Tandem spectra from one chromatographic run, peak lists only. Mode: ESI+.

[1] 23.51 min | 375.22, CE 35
strong, > 50 %:
213.07
medium, 15–50 %:
133.12, 193.09, 286.36
weak, ≤ 15 %:
211.01, 287.20, 355.01, 357.17

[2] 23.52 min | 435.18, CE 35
strong, > 50 %:
391.22, 417.17
medium, 15–50 %:
389.16, 399.21, 415.34, 416.40, 425.15
weak, ≤ 15 %:
187.17, 213.15, 257.28, 273.41, 277.27, 291.14, 296.19, 329.21, 331.31, 334.70, 335.39, 345.11, 348.11, 349.13, 350.27, 353.44, 357.74, 371.34, 372.27, 373.48, 379.36, 381.19, 390.35, 392.14, 403.25, 412.94, 418.39, 419.23, 426.08

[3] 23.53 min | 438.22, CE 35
strong, > 50 %:
249.02
medium, 15–50 %:
403.26
weak, ≤ 15 %:
135.13, 155.08, 231.06, 383.15, 385.18, 401.18, 402.58, 420.69

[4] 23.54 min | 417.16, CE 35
strong, > 50 %:
397.19
medium, 15–50 %:
121.10, 149.13, 167.05, 169.11, 213.18, 231.06, 233.15, 257.20, 277.19, 373.37, 399.31
weak, ≤ 15 %:
123.20, 127.10, 131.04, 145.21, 151.04, 159.22, 187.12, 191.21, 211.18, 215.09, 229.18, 239.28, 247.18, 259.25, 275.21, 333.08, 355.28, 361.17, 363.21, 371.31, 372.32, 379.24, 381.10, 398.69

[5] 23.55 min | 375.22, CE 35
strong, > 50 %:
213.08
medium, 15–50 %:
133.17, 193.17, 286.36, 357.18
weak, ≤ 15 %:
139.16, 211.03, 287.21, 329.15, 331.32, 343.25, 354.63, 355.29, 356.52, 365.05, 366.15

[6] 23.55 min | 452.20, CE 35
strong, > 50 %:
417.23, 434.78
medium, 15–50 %:
416.56
weak, ≤ 15 %:
397.11, 399.13, 433.98

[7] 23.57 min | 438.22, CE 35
strong, > 50 %:
249.00
medium, 15–50 %:
403.12
weak, ≤ 15 %:
155.10, 231.01, 266.64, 383.15, 385.16, 401.12, 420.37, 421.14

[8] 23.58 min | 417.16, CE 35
strong, > 50 %:
397.16, 399.11
medium, 15–50 %:
121.11, 149.06, 167.10, 169.09, 215.13, 231.14, 233.12, 257.29, 277.24, 373.27, 379.07
weak, ≤ 15 %:
123.11, 126.99, 147.14, 151.13, 175.25, 187.17, 191.10, 211.14, 213.27, 229.25, 239.21, 247.07, 259.23, 275.17, 293.12, 295.15, 333.13, 355.26, 361.15, 362.97, 371.18, 372.25, 381.02

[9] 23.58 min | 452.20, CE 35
strong, > 50 %:
416.97, 434.74
weak, ≤ 15 %:
380.86, 397.09, 398.70

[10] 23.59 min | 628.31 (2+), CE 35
strong, > 50 %:
610.07
medium, 15–50 %:
543.32, 564.33, 565.32, 566.23, 582.26, 584.23, 590.21, 595.87, 596.57, 608.55, 611.33
weak, ≤ 15 %:
273.23, 362.20, 399.14, 427.51, 446.42, 448.37, 451.01, 452.22, 467.27, 494.50, 495.35, 507.49, 516.66, 523.75, 525.49, 545.39, 558.94, 588.51, 597.56, 607.93, 618.81, 619.56, 758.73, 795.17

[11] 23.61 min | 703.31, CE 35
strong, > 50 %:
671.29
medium, 15–50 %:
542.26, 562.35, 670.23
weak, ≤ 15 %:
544.36, 561.43, 564.43, 651.35

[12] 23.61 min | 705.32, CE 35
strong, > 50 %:
673.33
medium, 15–50 %:
544.36, 564.35, 672.38
weak, ≤ 15 %:
543.59, 545.28, 563.53, 653.32

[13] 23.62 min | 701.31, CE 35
strong, > 50 %:
669.27
medium, 15–50 %:
542.33, 560.26, 668.42
weak, ≤ 15 %:
540.32, 544.33, 562.40, 649.31, 651.26

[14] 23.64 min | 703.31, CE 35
strong, > 50 %:
671.25
medium, 15–50 %:
542.27, 544.31, 562.32, 669.30, 670.42, 672.35
weak, ≤ 15 %:
543.33, 560.32, 561.49, 563.31, 564.30, 651.27

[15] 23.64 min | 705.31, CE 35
strong, > 50 %:
673.22
medium, 15–50 %:
544.39, 564.29, 672.23
weak, ≤ 15 %:
543.51, 545.34, 563.50, 653.32

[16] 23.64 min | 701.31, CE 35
strong, > 50 %:
669.30
medium, 15–50 %:
542.28, 560.25
weak, ≤ 15 %:
540.36, 544.30, 562.47, 649.24, 651.37, 668.39

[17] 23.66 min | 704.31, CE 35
strong, > 50 %:
671.33, 672.38
weak, ≤ 15 %:
542.36, 543.41, 544.41, 545.33, 562.36, 563.31, 564.32, 651.22, 652.23

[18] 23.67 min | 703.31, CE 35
strong, > 50 %:
671.27
medium, 15–50 %:
542.37, 544.27, 562.29, 669.22, 670.25
weak, ≤ 15 %:
543.34, 545.35, 560.24, 561.26, 563.36, 564.34, 651.29, 672.37

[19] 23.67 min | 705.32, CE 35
strong, > 50 %:
673.33
medium, 15–50 %:
544.36, 564.27, 672.26
weak, ≤ 15 %:
543.35, 545.32, 563.26, 653.30

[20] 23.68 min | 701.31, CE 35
strong, > 50 %:
669.15
medium, 15–50 %:
542.34
weak, ≤ 15 %:
540.27, 560.35, 562.31, 649.42, 651.14, 657.50

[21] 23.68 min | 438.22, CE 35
strong, > 50 %:
248.98, 420.59
weak, ≤ 15 %:
135.15, 155.18, 231.01, 250.99, 266.85, 323.26, 349.12, 365.36, 367.17, 375.32, 383.08, 385.11, 392.39, 393.17, 402.43, 403.23, 418.27, 419.51, 428.38

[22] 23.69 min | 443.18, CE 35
strong, > 50 %:
399.31
weak, ≤ 15 %:
357.31

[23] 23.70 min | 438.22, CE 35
strong, > 50 %:
248.94, 420.56
medium, 15–50 %:
392.07, 419.24
weak, ≤ 15 %:
135.18, 155.05, 230.97, 266.99, 367.25, 383.16, 385.25, 391.01, 393.23, 401.32, 403.26, 418.34

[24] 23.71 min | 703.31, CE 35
strong, > 50 %:
671.24
medium, 15–50 %:
542.33, 562.37, 670.45
weak, ≤ 15 %:
543.33, 544.35, 561.75, 564.39, 651.22

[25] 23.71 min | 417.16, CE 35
strong, > 50 %:
169.14, 397.16
medium, 15–50 %:
121.11, 149.17, 167.20, 213.07, 215.09, 231.00, 233.17, 257.23, 277.26, 373.30, 379.18, 399.18
weak, ≤ 15 %:
123.08, 127.07, 151.19, 175.21, 187.15, 189.12, 191.21, 193.22, 197.28, 201.19, 205.03, 211.13, 229.20, 239.22, 252.97, 259.12, 275.16, 293.25, 355.19, 361.15, 363.35, 381.18

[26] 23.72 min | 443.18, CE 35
strong, > 50 %:
399.26
weak, ≤ 15 %:
357.33

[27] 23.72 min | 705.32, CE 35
strong, > 50 %:
672.50, 673.35
medium, 15–50 %:
544.35, 564.30
weak, ≤ 15 %:
543.55, 545.34, 546.36, 563.34, 652.63, 653.33, 671.57, 685.34

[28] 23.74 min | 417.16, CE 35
strong, > 50 %:
397.12
medium, 15–50 %:
121.16, 149.12, 167.15, 169.07, 212.99, 231.14, 233.10, 257.28, 275.21, 277.17, 373.47, 399.29
weak, ≤ 15 %:
123.15, 127.04, 131.12, 151.12, 171.15, 175.12, 187.23, 191.16, 201.19, 205.31, 211.25, 215.13, 229.15, 239.15, 247.19, 253.19, 259.11, 293.16, 355.29, 361.31, 372.81, 379.19, 381.14

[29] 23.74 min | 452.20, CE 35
strong, > 50 %:
417.02
medium, 15–50 %:
434.25, 434.88
weak, ≤ 15 %:
381.22, 397.23, 399.18

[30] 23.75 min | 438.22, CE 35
strong, > 50 %:
249.04, 420.20, 420.91
medium, 15–50 %:
291.24, 367.07, 385.02, 392.14, 393.20, 401.02, 418.17, 419.20, 427.97
weak, ≤ 15 %:
135.13, 231.03, 250.94, 289.23, 290.25, 308.61, 321.27, 323.42, 333.30, 349.08, 355.49, 375.11, 383.24, 386.34, 391.48, 394.27, 399.86, 403.19, 406.08, 412.64, 416.98, 421.94, 428.86, 429.78

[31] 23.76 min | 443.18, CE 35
strong, > 50 %:
399.25
weak, ≤ 15 %:
357.35

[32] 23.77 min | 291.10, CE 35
strong, > 50 %:
274.10
medium, 15–50 %:
246.19

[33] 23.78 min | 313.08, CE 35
strong, > 50 %:
269.18

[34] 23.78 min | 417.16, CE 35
strong, > 50 %:
397.14
medium, 15–50 %:
149.18, 167.11, 169.10, 215.16, 231.07, 233.11, 257.26, 373.26, 399.34
weak, ≤ 15 %:
121.07, 123.17, 127.13, 151.13, 175.11, 187.18, 189.19, 191.18, 211.19, 213.22, 229.13, 239.18, 259.12, 275.25, 277.27, 293.20, 355.25, 361.15, 363.32, 371.11, 372.23, 379.33, 381.09, 385.23, 398.58

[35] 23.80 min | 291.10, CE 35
strong, > 50 %:
274.14
medium, 15–50 %:
246.20
weak, ≤ 15 %:
248.24

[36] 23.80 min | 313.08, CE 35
strong, > 50 %:
269.16

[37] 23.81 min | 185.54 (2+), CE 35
strong, > 50 %:
165.08, 173.91
weak, ≤ 15 %:
130.06, 182.74, 240.87

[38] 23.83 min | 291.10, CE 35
strong, > 50 %:
274.12
medium, 15–50 %:
246.22
weak, ≤ 15 %:
248.09

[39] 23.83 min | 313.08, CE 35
strong, > 50 %:
269.13

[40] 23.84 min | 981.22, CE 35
strong, > 50 %:
805.21
medium, 15–50 %:
533.08, 804.46
weak, ≤ 15 %:
273.24, 357.12, 449.28, 625.27, 803.10

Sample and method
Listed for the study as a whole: Medicago truncatula, blank sample
Instrument: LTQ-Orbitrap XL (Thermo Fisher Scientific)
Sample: cultivar: Jemalong A17; tissue: shoot; organism: Medicago truncatula
Title: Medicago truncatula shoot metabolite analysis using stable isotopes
